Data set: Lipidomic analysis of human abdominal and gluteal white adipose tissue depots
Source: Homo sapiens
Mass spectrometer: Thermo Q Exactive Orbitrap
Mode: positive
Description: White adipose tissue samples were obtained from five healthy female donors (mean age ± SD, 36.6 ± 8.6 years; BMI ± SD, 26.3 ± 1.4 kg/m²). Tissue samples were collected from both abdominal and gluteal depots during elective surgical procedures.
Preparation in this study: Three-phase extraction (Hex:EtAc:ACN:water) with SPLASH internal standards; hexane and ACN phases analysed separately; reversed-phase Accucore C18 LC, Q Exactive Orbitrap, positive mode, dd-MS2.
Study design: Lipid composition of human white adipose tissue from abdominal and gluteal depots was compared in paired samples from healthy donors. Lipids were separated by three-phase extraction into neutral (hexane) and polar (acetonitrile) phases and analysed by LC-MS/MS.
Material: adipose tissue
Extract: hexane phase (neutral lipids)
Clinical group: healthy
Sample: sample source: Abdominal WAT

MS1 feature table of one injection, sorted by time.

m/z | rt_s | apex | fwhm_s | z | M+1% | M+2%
1199.7762 | 518 | 4.3e5 | 11 | - | - | -
452.2348 | 518 | 5.8e4 | 48 | - | - | -
371.3277 | 518 | 5.7e4 | 67 | - | - | -
378.9013 | 518 | 5.6e4 | 21 | - | - | -
441.3737 | 521 | 1.8e5 | 11 | - | - | -
374.0637 | 521 | 6.4e4 | 69 | - | - | -
598.5067 | 521 | 6.0e4 | 27 | - | - | -
272.2226 | 521 | 5.8e4 | 35 | - | - | -
446.8889 | 524 | 5.2e4 | 40 | - | - | -
409.3112 | 526 | 6.8e5 | 13 | 1 | 30 | -
511.3779 | 526 | 1.1e5 | 24 | - | - | -
337.2743 | 526 | 6.2e4 | 29 | - | - | -
879.8198 | 526 | 5.5e4 | 19 | - | - | -
422.3427 | 529 | 3.1e5 | 11 | - | - | -
417.8037 | 529 | 7.8e4 | 213 | - | - | -
550.4202 | 529 | 6.4e4 | 51 | - | - | -
472.3644 | 532 | 4.8e4 | 13 | - | - | -
438.3483 | 534 | 4.3e5 | 13 | - | - | -
635.5160 | 534 | 2.3e5 | 11 | - | - | -
287.2223 | 534 | 5.2e4 | 35 | - | - | -
294.8791 | 534 | 5.1e4 | 21 | - | - | -
317.1155 | 537 | 7.8e4 | 157 | - | - | -
603.5354 | 537 | 5.4e4 | 32 | - | - | -
383.3318 | 540 | 8.8e4 | 29 | - | - | -
836.7350 | 540 | 6.3e4 | 51 | - | - | -
402.3586 | 540 | 5.6e4 | 35 | - | - | -
668.5480 | 540 | 5.4e4 | 16 | - | - | -
924.2720 | 542 | 8.3e5 | 11 | 1 | 81 | 69
907.7796 | 542 | 5.9e4 | 40 | - | - | -
391.1080 | 542 | 5.5e4 | 59 | - | - | -
739.6288 | 542 | 5.4e4 | 61 | - | - | -
439.8729 | 542 | 5.4e4 | 11 | - | - | -
579.9295 | 542 | 5.3e4 | 22 | - | - | -
470.3519 | 542 | 5.0e4 | 37 | - | - | -
261.2219 | 542 | 5.0e4 | 35 | - | - | -
607.3927 | 545 | 3.5e5 | 11 | - | - | -
652.4503 | 545 | 2.9e5 | 11 | - | - | -
336.1293 | 545 | 1.1e5 | 240 | - | - | -
417.3466 | 545 | 7.4e4 | 149 | - | - | -
752.6049 | 545 | 6.7e4 | 30 | - | - | -
325.2013 | 548 | 6.3e4 | 141 | - | - | -
449.3613 | 548 | 6.1e4 | 21 | - | - | -
561.1108 | 548 | 5.5e4 | 32 | - | - | -
586.4392 | 550 | 3.3e5 | 11 | - | - | -
514.8779 | 550 | 5.9e4 | 53 | - | - | -
481.2854 | 550 | 5.7e4 | 24 | - | - | -
615.4884 | 553 | 5.4e4 | 19 | - | - | -
640.5888 | 556 | 2.5e5 | 24 | 1 | 38 | -
255.2324 | 556 | 9.8e4 | 555 | - | - | -
328.3580 | 556 | 7.3e4 | 202 | - | - | -
560.8733 | 556 | 5.6e4 | 40 | - | - | -
293.1742 | 556 | 5.2e4 | 32 | - | - | -
565.3877 | 559 | 1.7e6 | 16 | 1 | 36 | 8
647.4235 | 559 | 7.0e5 | 13 | 1 | 40 | -
738.5233 | 559 | 4.7e5 | 8 | - | - | -
710.4922 | 559 | 3.4e5 | 11 | - | - | -
383.3162 | 559 | 2.7e5 | 16 | - | - | -
715.4477 | 559 | 2.6e5 | 11 | - | - | -
558.4738 | 559 | 2.5e5 | 19 | 1 | 38 | -
460.2931 | 559 | 5.7e4 | 21 | - | - | -
325.2379 | 559 | 5.6e4 | 83 | - | - | -
259.9162 | 559 | 5.4e4 | 59 | - | - | -
252.0506 | 559 | 5.0e4 | 24 | - | - | -
700.2355 | 561 | 1.6e6 | 13 | 1 | 67 | 48
547.4008 | 561 | 7.3e5 | 11 | 1 | 33 | -
569.3825 | 561 | 5.9e5 | 11 | 1 | 35 | -
592.4585 | 561 | 2.1e5 | 11 | - | - | -
586.5054 | 561 | 8.1e4 | 13 | - | - | -
479.2629 | 561 | 7.7e4 | 56 | - | - | -
409.2725 | 561 | 6.7e4 | 69 | - | - | -
256.9625 | 561 | 6.4e4 | 96 | - | - | -
499.0802 | 561 | 5.6e4 | 53 | - | - | -
475.3108 | 561 | 5.6e4 | 37 | - | - | -
371.1020 | 561 | 5.5e4 | 19 | - | - | -
378.9013 | 561 | 5.3e4 | 24 | - | - | -
472.3641 | 561 | 5.2e4 | 24 | - | - | -
259.1910 | 564 | 7.2e4 | 168 | - | - | -
554.4796 | 566 | 1.9e5 | 11 | - | - | -
559.4349 | 566 | 1.6e5 | 13 | - | - | -
532.8832 | 566 | 6.4e4 | 69 | - | - | -
525.3935 | 566 | 6.3e4 | 19 | - | - | -
536.1668 | 569 | 1.3e6 | 19 | 1 | 46 | 28
445.3686 | 569 | 6.5e5 | 16 | 1 | 30 | -
485.3615 | 569 | 9.3e4 | 40 | - | - | -
503.4129 | 569 | 8.4e4 | 64 | - | - | -
251.0007 | 569 | 8.0e4 | 267 | - | - | -
272.2226 | 569 | 6.7e4 | 83 | - | - | -
821.7438 | 569 | 6.2e4 | 59 | - | - | -
429.3737 | 572 | 1.3e6 | 16 | - | - | -
468.3376 | 572 | 5.6e5 | 13 | - | - | -
535.4010 | 572 | 2.8e5 | 13 | - | - | -
493.3903 | 572 | 1.7e5 | 16 | - | - | -
607.3924 | 574 | 4.8e5 | 11 | - | - | -
652.4502 | 574 | 3.5e5 | 11 | - | - | -
629.3740 | 574 | 2.4e5 | 11 | - | - | -
363.2288 | 577 | 6.3e4 | 102 | - | - | -
429.1229 | 577 | 5.2e4 | 13 | - | - | -
271.1905 | 577 | 4.9e4 | 21 | - | - | -
460.3349 | 580 | 2.4e5 | 11 | - | - | -
462.3446 | 580 | 7.4e4 | 29 | - | - | -
363.3111 | 580 | 5.3e4 | 43 | - | - | -
624.5213 | 582 | 1.2e5 | 40 | - | - | -
702.8648 | 582 | 6.6e4 | 80 | - | - | -
824.7692 | 582 | 6.3e4 | 21 | - | - | -
520.3338 | 582 | 6.0e4 | 45 | - | - | -
594.4470 | 582 | 5.1e4 | 19 | - | - | -
539.4086 | 585 | 2.5e5 | 35 | 1 | 37 | -
562.4843 | 585 | 1.0e5 | 35 | - | - | -
436.8717 | 588 | 1.1e5 | 318 | - | - | -
598.5068 | 588 | 8.1e4 | 53 | - | - | -
907.7794 | 588 | 7.4e4 | 40 | - | - | -
836.7351 | 588 | 6.3e4 | 27 | - | - | -
660.4875 | 588 | 6.1e4 | 21 | - | - | -
337.2741 | 588 | 5.3e4 | 35 | - | - | -
261.2219 | 588 | 5.2e4 | 35 | - | - | -
555.3824 | 588 | 5.0e4 | 11 | - | - | -
606.5108 | 590 | 1.4e5 | 11 | - | - | -
570.4753 | 590 | 1.2e5 | 16 | - | - | -
575.4299 | 590 | 1.2e5 | 16 | - | - | -
328.2572 | 590 | 5.1e4 | 32 | - | - | -
698.5939 | 590 | 5.1e4 | 24 | - | - | -
331.0028 | 593 | 1.3e5 | 337 | - | - | -
475.3818 | 593 | 6.4e4 | 24 | - | - | -
726.6247 | 593 | 6.2e4 | 69 | - | - | -
494.8309 | 593 | 6.1e4 | 120 | - | - | -
712.6095 | 593 | 5.2e4 | 24 | - | - | -
580.4952 | 596 | 1.3e5 | 13 | - | - | -
758.5717 | 596 | 8.5e4 | 40 | - | - | -
739.6293 | 596 | 6.0e4 | 35 | - | - | -
636.5572 | 596 | 5.9e4 | 29 | - | - | -
314.2778 | 596 | 5.9e4 | 109 | - | - | -
402.3588 | 596 | 5.6e4 | 29 | - | - | -
596.4896 | 598 | 3.0e5 | 19 | 1 | 39 | -
522.5987 | 598 | 2.5e5 | 40 | 1 | 39 | -
601.4449 | 598 | 2.2e5 | 21 | - | - | -
368.8834 | 598 | 1.5e5 | 337 | - | - | -
647.4240 | 598 | 1.4e5 | 19 | 1 | 55 | -
475.3111 | 598 | 5.1e4 | 16 | - | - | -
998.2913 | 601 | 5.6e5 | 11 | 1 | 89 | 79
519.4399 | 601 | 2.0e5 | 45 | 1 | 34 | -
478.8449 | 601 | 8.0e4 | 226 | - | - | -
552.4329 | 601 | 8.0e4 | 11 | - | - | -
378.9012 | 601 | 5.7e4 | 24 | - | - | -
766.6204 | 601 | 5.2e4 | 21 | - | - | -
376.2704 | 604 | 6.9e4 | 147 | - | - | -
386.8788 | 606 | 5.5e4 | 29 | - | - | -
335.1259 | 609 | 5.0e5 | 221 | - | - | -
514.8780 | 609 | 6.9e4 | 32 | - | - | -
412.8541 | 609 | 6.1e4 | 64 | - | - | -
297.2066 | 609 | 5.2e4 | 19 | - | - | -
369.2642 | 609 | 5.1e4 | 37 | - | - | -
509.5056 | 614 | 3.9e5 | 13 | 1 | 34 | -
531.4872 | 614 | 2.1e5 | 11 | - | - | -
328.0820 | 614 | 1.1e5 | 350 | - | - | -
342.8693 | 614 | 7.2e4 | 51 | - | - | -
521.3193 | 617 | 1.8e5 | 11 | - | - | -
554.4282 | 617 | 1.5e5 | 32 | - | - | -
447.3836 | 617 | 1.0e5 | 61 | - | - | -
622.5056 | 620 | 1.6e5 | 19 | - | - | -
511.3562 | 620 | 1.4e5 | 16 | - | - | -
290.8671 | 620 | 1.2e5 | 371 | - | - | -
891.7854 | 620 | 1.2e5 | 310 | - | - | -
573.8509 | 620 | 1.0e5 | 272 | - | - | -
497.4577 | 620 | 1.0e5 | 35 | - | - | -
415.1065 | 620 | 9.1e4 | 267 | - | - | -
429.2612 | 620 | 7.9e4 | 168 | - | - | -
322.1868 | 620 | 7.1e4 | 35 | - | - | -
354.8951 | 620 | 7.0e4 | 202 | - | - | -
371.3278 | 620 | 6.3e4 | 21 | - | - | -
518.4580 | 622 | 1.0e6 | 16 | 1 | 36 | -
369.3523 | 622 | 1.0e6 | 13 | 1 | 29 | -
473.4000 | 622 | 8.9e5 | 16 | 1 | 28 | -
357.1477 | 622 | 6.3e5 | 72 | 1 | 19 | -
531.4421 | 622 | 5.6e5 | 22 | 1 | 37 | -
371.1634 | 622 | 5.2e5 | 61 | 1 | 19 | -
343.1319 | 622 | 2.6e5 | 538 | - | - | -
385.1789 | 622 | 2.2e5 | 445 | - | - | -
504.4429 | 622 | 1.1e5 | 11 | - | - | -
365.2783 | 622 | 1.0e5 | 11 | - | - | -
736.6102 | 622 | 9.2e4 | 32 | - | - | -
514.4845 | 622 | 8.6e4 | 37 | - | - | -
659.2888 | 622 | 8.4e4 | 30 | - | - | -
477.0977 | 622 | 8.4e4 | 53 | - | - | -
546.4644 | 622 | 8.2e4 | 16 | - | - | -
429.1229 | 622 | 7.0e4 | 22 | - | - | -
672.5440 | 625 | 2.7e5 | 16 | 1 | 44 | -
662.5019 | 625 | 2.4e5 | 11 | - | - | -
585.4506 | 625 | 2.1e5 | 13 | - | - | -
546.4884 | 625 | 1.6e5 | 11 | - | - | -
904.8320 | 625 | 1.3e5 | 412 | 1 | 58 | -
302.1449 | 625 | 1.3e5 | 205 | - | - | -
696.5787 | 625 | 1.3e5 | 22 | - | - | -
686.5578 | 625 | 1.1e5 | 13 | - | - | -
442.1258 | 625 | 1.1e5 | 468 | - | - | -
668.5476 | 625 | 1.0e5 | 56 | - | - | -
651.8677 | 625 | 8.1e4 | 181 | - | - | -
900.8033 | 625 | 8.0e4 | 264 | - | - | -
294.2411 | 625 | 7.8e4 | 24 | - | - | -
257.1000 | 625 | 7.1e4 | 40 | - | - | -
490.8706 | 625 | 6.6e4 | 43 | - | - | -
